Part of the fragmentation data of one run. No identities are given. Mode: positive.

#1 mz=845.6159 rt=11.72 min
(845.6158 1.000)
(843.6895 0.092)
(843.6639 0.091)
(843.5042 0.011)
(842.6554 0.145)
(842.5770 0.011)
(841.6900 0.039)
(787.6218 0.015)
(786.5919 0.026)
(785.5891 0.048)
(742.5867 0.014)
(741.6014 0.014)
(734.4869 0.026)
(733.4908 0.038)
(709.5659 0.024)
(674.4688 0.015)
(673.4489 0.019)
(587.4608 0.011)
(313.2700 0.017)
(299.0806 0.011)
(297.0830 0.065)
(291.1812 0.014)
(281.0876 0.014)
(279.0719 0.109)
(251.0722 0.015)
(235.0780 0.033)
(233.0659 0.021)
(231.0887 0.013)
(217.0672 0.026)
(207.0813 0.035)

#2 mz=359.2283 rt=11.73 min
(359.2307 1.000)
(357.1892 0.211)
(357.1572 0.057)
(329.1961 0.052)
(315.1390 0.034)
(301.3179 0.101)
(300.3075 0.047)
(223.0785 0.035)
(220.1199 0.032)
(90.9433 0.057)

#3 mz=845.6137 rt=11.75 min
(845.6167 1.000)
(843.7090 0.059)
(843.5651 0.011)
(843.4802 0.012)
(842.6398 0.050)
(841.6837 0.027)
(787.5851 0.016)
(786.6024 0.070)
(785.5879 0.046)
(781.6512 0.013)
(741.5992 0.023)
(734.5016 0.015)
(733.4837 0.043)
(731.5530 0.011)
(674.4684 0.013)
(673.4620 0.019)
(621.3636 0.014)
(561.3353 0.011)
(449.2213 0.012)
(409.2122 0.011)
(325.1463 0.011)
(297.0838 0.092)
(291.1715 0.014)
(280.0757 0.020)
(279.0712 0.159)
(269.1169 0.011)
(261.0598 0.018)
(251.0660 0.012)
(226.9341 0.027)
(217.0678 0.016)
(207.0885 0.011)
(158.9418 0.013)

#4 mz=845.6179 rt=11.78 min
(845.6168 1.000)
(843.7158 0.099)
(843.5815 0.018)
(843.4973 0.021)
(842.6937 0.086)
(841.7006 0.043)
(787.5913 0.014)
(786.5890 0.018)
(785.5886 0.066)
(785.5324 0.017)
(741.5879 0.014)
(734.4943 0.018)
(733.4849 0.040)
(674.4694 0.031)
(673.4785 0.016)
(593.4288 0.014)
(509.3900 0.015)
(307.1393 0.016)
(297.0840 0.112)
(280.0766 0.031)
(279.0735 0.191)
(261.0514 0.017)
(251.0754 0.024)
(235.0797 0.016)
(233.0672 0.034)
(224.1814 0.016)
(205.1747 0.015)
(195.0451 0.014)

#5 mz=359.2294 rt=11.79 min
(359.2292 1.000)
(357.1959 0.178)

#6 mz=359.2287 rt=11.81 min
(359.2271 1.000)
(357.1947 0.237)
(315.1813 0.059)
(311.1084 0.047)
(217.1071 0.051)
(165.0267 0.066)

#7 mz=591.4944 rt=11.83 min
(591.4932 1.000)
(589.5048 0.040)
(589.4281 0.058)
(589.3774 0.025)
(588.5536 0.140)
(542.5188 0.020)
(433.3000 0.017)
(356.3740 0.019)
(337.2501 0.040)
(336.2483 0.100)
(335.2450 0.470)
(321.2239 0.018)
(320.2220 0.025)
(319.1104 0.021)
(312.3265 0.018)
(309.3186 0.019)
(308.1889 0.032)
(307.1847 0.026)
(279.1429 0.019)
(255.0974 0.021)
(121.0708 0.027)
(102.9812 0.023)

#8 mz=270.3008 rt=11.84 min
(270.3005 1.000)
(268.2461 0.075)
(254.2332 0.027)
(227.2356 0.030)
(226.2352 0.188)
(204.0444 0.025)
(187.2045 0.064)
(186.2009 0.500)
(184.1861 0.028)
(149.1102 0.032)
(102.0988 0.027)
(83.0517 0.023)

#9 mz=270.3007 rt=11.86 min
(270.3003 1.000)
(226.2342 0.180)
(187.2030 0.044)
(186.2011 0.227)
(184.1800 0.025)
(158.1636 0.017)
(114.0979 0.019)
(107.0532 0.030)
(102.0956 0.031)
(85.0669 0.022)
(83.0528 0.025)

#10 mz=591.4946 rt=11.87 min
(591.4929 1.000)
(589.5552 0.151)
(589.4321 0.153)
(589.3905 0.100)
(589.3037 0.043)
(588.5500 0.249)
(385.2061 0.031)
(336.2455 0.111)
(335.2458 0.548)
(310.3000 0.043)
(223.0789 0.034)
(145.0753 0.034)
(111.0923 0.032)

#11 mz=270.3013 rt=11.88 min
(270.3020 1.000)
(254.2325 0.022)
(227.2395 0.034)
(226.2340 0.150)
(187.2046 0.032)
(186.2004 0.358)
(184.1815 0.067)
(102.0944 0.025)

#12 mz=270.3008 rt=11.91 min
(270.2997 1.000)
(254.2346 0.029)
(227.2376 0.034)
(226.2340 0.232)
(187.2071 0.023)
(186.1995 0.224)
(184.1836 0.044)
(111.0864 0.022)
(102.0946 0.026)
(83.0490 0.023)

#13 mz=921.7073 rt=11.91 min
(921.7072 1.000)
(919.5934 0.029)
(918.5851 0.075)
(917.6049 0.024)
(886.5768 0.010)
(646.2795 0.016)
(645.2673 0.043)
(644.2292 0.019)
(643.2401 0.014)
(641.2968 0.013)
(640.2899 0.043)
(639.2833 0.030)
(627.2251 0.010)
(626.2267 0.025)
(625.2209 0.064)
(622.2653 0.019)
(621.2758 0.022)
(608.2588 0.013)
(581.2587 0.009)
(579.2659 0.009)
(537.2180 0.013)
(504.2408 0.011)
(355.0807 0.008)
(310.2675 0.012)
(309.2615 0.021)

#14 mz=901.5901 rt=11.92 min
(901.5930 0.524)
(899.7144 0.049)
(899.6706 0.027)
(871.5633 0.074)
(870.5646 0.103)
(869.5598 0.142)
(628.2341 0.041)
(627.2234 0.057)
(625.2988 0.075)
(624.2975 0.202)
(623.2884 0.495)
(622.2778 0.178)
(607.2524 0.045)
(593.2648 0.082)
(592.2646 0.402)
(591.2609 1.000)
(590.2595 0.033)
(575.2686 0.021)
(565.2701 0.047)
(564.2774 0.088)
(563.2674 0.118)
(561.2544 0.034)
(559.2319 0.079)
(532.2383 0.027)
(531.2375 0.168)
(459.2108 0.021)

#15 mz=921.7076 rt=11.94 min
(921.7079 1.000)
(919.6794 0.007)
(919.5992 0.020)
(918.6747 0.010)
(918.5834 0.038)
(917.5920 0.007)
(886.5764 0.009)
(646.2619 0.015)
(645.2673 0.037)
(644.2369 0.011)
(643.2429 0.024)
(641.2922 0.008)
(640.2811 0.027)
(639.2846 0.030)
(628.2280 0.008)
(627.2202 0.014)
(626.2257 0.016)
(625.2225 0.049)
(623.2763 0.008)
(622.2650 0.008)
(621.2734 0.016)
(614.2430 0.011)
(613.2397 0.007)
(608.2527 0.012)
(607.2582 0.019)
(581.2159 0.008)
(580.2661 0.017)
(579.2610 0.011)
(566.2375 0.009)
(565.2556 0.013)
(554.3046 0.006)
(553.2875 0.007)
(539.2471 0.007)
(537.2216 0.027)
(310.2626 0.022)
(309.2644 0.015)

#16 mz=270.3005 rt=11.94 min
(270.2997 1.000)
(268.2529 0.039)
(254.2259 0.071)
(228.2429 0.028)
(227.2391 0.055)
(226.2348 0.276)
(191.9750 0.024)
(186.2009 0.306)
(184.1882 0.025)
(148.0634 0.037)
(100.0814 0.037)
(83.0520 0.040)

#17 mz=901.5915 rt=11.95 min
(901.5907 0.648)
(899.6810 0.024)
(898.7109 0.021)
(897.7165 0.021)
(871.5718 0.034)
(870.5688 0.126)
(869.5588 0.152)
(839.5419 0.021)
(627.2327 0.042)
(625.2945 0.046)
(624.2921 0.229)
(623.2883 0.639)
(622.2803 0.184)
(607.2499 0.033)
(593.2659 0.102)
(592.2618 0.402)
(591.2608 1.000)
(590.2570 0.041)
(565.2687 0.022)
(564.2621 0.069)
(563.2623 0.194)
(561.2394 0.033)
(560.2322 0.051)
(559.2365 0.095)
(532.2378 0.059)
(531.2403 0.147)
(515.2424 0.022)

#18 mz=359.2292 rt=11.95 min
(359.2302 1.000)
(357.1954 0.274)
(304.1923 0.040)
(217.0453 0.039)
(158.9421 0.051)
(149.1046 0.045)

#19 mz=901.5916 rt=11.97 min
(901.5875 0.483)
(871.5733 0.021)
(870.5706 0.088)
(869.5594 0.156)
(628.2506 0.023)
(627.2424 0.049)
(625.2895 0.044)
(624.2897 0.225)
(623.2864 0.551)
(622.2834 0.141)
(593.2700 0.088)
(592.2612 0.352)
(591.2598 1.000)
(590.2525 0.048)
(575.2667 0.020)
(564.2707 0.073)
(563.2632 0.183)
(561.2357 0.021)
(560.2342 0.051)
(559.2342 0.120)
(532.2438 0.032)
(531.2336 0.076)
(515.2419 0.021)
(503.2326 0.024)

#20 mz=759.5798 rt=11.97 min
(759.5787 1.000)
(757.7556 0.009)
(757.5869 0.048)
(757.4934 0.009)
(757.3714 0.009)
(756.6344 0.014)
(756.5233 0.006)
(697.5120 0.006)
(649.4446 0.007)
(648.4482 0.036)
(647.4520 0.112)
(591.4919 0.006)
(535.3231 0.034)
(428.3588 0.012)
(375.2405 0.011)
(350.1899 0.010)
(349.1874 0.036)
(311.2701 0.006)
(261.1736 0.007)
(255.1966 0.006)
(184.0590 0.006)
(179.0860 0.008)
(158.9364 0.006)
(147.0920 0.009)
(97.0706 0.006)
(95.0533 0.007)
(83.0522 0.011)

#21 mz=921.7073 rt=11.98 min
(921.7056 1.000)
(919.5847 0.183)
(918.6932 0.044)
(918.5897 0.381)
(917.5905 0.062)
(903.5334 0.041)
(887.5526 0.042)
(886.5656 0.133)
(885.5560 0.039)
(646.2689 0.131)
(645.2672 0.328)
(644.2264 0.044)
(643.2338 0.186)
(641.2935 0.060)
(640.2873 0.240)
(639.2746 0.104)
(628.2303 0.051)
(627.2195 0.099)
(626.2222 0.107)
(625.2210 0.376)
(614.2537 0.050)
(613.2474 0.205)
(607.2663 0.044)
(606.2496 0.044)
(580.2610 0.085)
(579.2587 0.076)
(566.2448 0.074)
(565.2433 0.071)
(565.2002 0.044)
(553.2754 0.046)
(552.2621 0.057)
(539.2256 0.049)
(538.2245 0.064)
(537.2307 0.157)
(503.2285 0.042)
(99.1011 0.054)

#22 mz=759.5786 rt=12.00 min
(759.5784 1.000)
(757.5843 0.071)
(756.6119 0.009)
(649.4594 0.014)
(648.4482 0.044)
(647.4496 0.107)
(536.3235 0.012)
(535.3248 0.029)
(517.3120 0.007)
(428.3818 0.006)
(424.1923 0.006)
(349.1860 0.028)
(226.9374 0.012)

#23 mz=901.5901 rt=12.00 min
(901.5892 0.425)
(870.5632 0.099)
(869.5598 0.123)
(627.2385 0.086)
(625.2803 0.039)
(624.2889 0.173)
(623.2857 0.497)
(622.2769 0.108)
(593.2634 0.088)
(592.2610 0.421)
(591.2596 1.000)
(590.2537 0.035)
(564.2640 0.067)
(563.2640 0.139)
(560.2363 0.044)
(559.2347 0.053)
(532.2404 0.055)
(531.2380 0.127)

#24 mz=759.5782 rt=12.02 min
(759.5786 1.000)
(757.5809 0.079)
(756.6095 0.009)
(649.4611 0.012)
(648.4550 0.026)
(647.4502 0.143)
(536.3217 0.011)
(535.3185 0.033)
(517.3105 0.013)
(428.3773 0.005)
(424.1961 0.006)
(423.1945 0.006)
(409.3745 0.008)
(377.2201 0.006)
(375.2422 0.005)
(350.1914 0.011)
(349.1900 0.066)
(255.1946 0.010)
(147.9838 0.005)
(97.0686 0.006)

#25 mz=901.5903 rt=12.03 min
(901.5931 0.455)
(899.7164 0.045)
(899.6641 0.026)
(898.6702 0.021)
(871.5716 0.042)
(870.5588 0.083)
(869.5607 0.224)
(629.2357 0.028)
(628.2410 0.054)
(627.2415 0.118)
(626.2189 0.025)
(625.2964 0.059)
(625.2446 0.031)
(624.2883 0.193)
(623.2841 0.487)
(622.2829 0.099)
(594.2560 0.021)
(593.2695 0.075)
(592.2609 0.402)
(591.2583 1.000)
(590.2416 0.038)
(575.2626 0.041)
(564.2651 0.043)
(563.2689 0.201)
(560.2286 0.028)
(559.2354 0.096)
(532.2461 0.038)
(531.2383 0.128)
(515.2358 0.024)
(226.9326 0.025)

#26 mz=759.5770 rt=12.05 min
(759.5786 1.000)
(757.5803 0.132)
(757.4069 0.013)
(756.6511 0.011)
(756.6064 0.010)
(689.5301 0.006)
(649.4657 0.010)
(648.4526 0.055)
(648.3823 0.006)
(647.4509 0.140)
(627.5254 0.007)
(536.3217 0.006)
(535.3226 0.038)
(517.3121 0.007)
(431.2934 0.006)
(423.1931 0.009)
(408.3466 0.008)
(350.1962 0.021)
(349.2657 0.006)
(349.1878 0.114)
(311.2587 0.007)
(226.9281 0.007)
(216.9072 0.006)
(213.0947 0.006)
(201.1417 0.008)
(173.1073 0.006)
(158.9392 0.009)
(139.1231 0.007)
(129.9745 0.006)
(107.0545 0.008)
(97.0697 0.008)

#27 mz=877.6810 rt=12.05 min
(877.6799 1.000)
(875.7318 0.014)
(875.6815 0.018)
(874.6443 0.012)
(874.5940 0.011)
(812.4691 0.030)
(811.4655 0.066)
(745.5512 0.015)
(623.3919 0.009)
(595.2790 0.015)
(594.2867 0.012)
(519.2677 0.008)
(207.9796 0.017)
(181.0616 0.008)

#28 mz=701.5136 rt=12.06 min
(701.5136 1.000)
(699.5305 0.136)
(359.2866 0.039)
(318.1649 0.051)
(317.1615 0.158)
(294.1277 0.157)
(293.1228 0.890)
(226.9297 0.028)
(210.1653 0.018)

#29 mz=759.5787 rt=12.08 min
(759.5781 1.000)
(757.5767 0.183)
(757.3984 0.007)
(756.6284 0.010)
(756.5411 0.007)
(756.4563 0.009)
(649.4520 0.012)
(648.4513 0.047)
(647.4507 0.129)
(628.5594 0.009)
(536.3176 0.011)
(535.3191 0.020)
(428.3649 0.006)
(423.1972 0.011)
(419.2572 0.005)
(409.3782 0.008)
(377.2188 0.013)
(351.1985 0.006)
(350.1939 0.018)
(349.1897 0.100)
(255.1129 0.006)
(237.0948 0.009)
(226.9303 0.010)
(210.1660 0.006)
(201.1477 0.015)
(194.9817 0.005)
(159.0919 0.011)
(147.9885 0.006)
(147.0919 0.005)
(123.0893 0.005)
(119.0567 0.006)
(109.0714 0.007)
(101.0388 0.006)
(97.0707 0.007)
(83.0494 0.007)

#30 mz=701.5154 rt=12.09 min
(701.5132 1.000)
(699.5337 0.260)
(699.4194 0.020)
(362.9186 0.023)
(359.2847 0.031)
(319.1651 0.021)
(318.1599 0.044)
(317.1612 0.237)
(295.1324 0.026)
(294.1265 0.169)
(293.1223 0.959)
(226.9339 0.084)
(210.1650 0.035)
(161.1065 0.021)

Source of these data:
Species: Sarcophyton glaucum
Acquired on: maXis
Method: C18 reverse phase, ESI positive, maXis
Extract: dichloromethane-methanol (1:1)
Genotype: clade F
Material: soft coral tissue, dried
Latitude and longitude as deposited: 7.27 N, 134.53 E
Title: Sarcophyton coral samples from Palau
Repository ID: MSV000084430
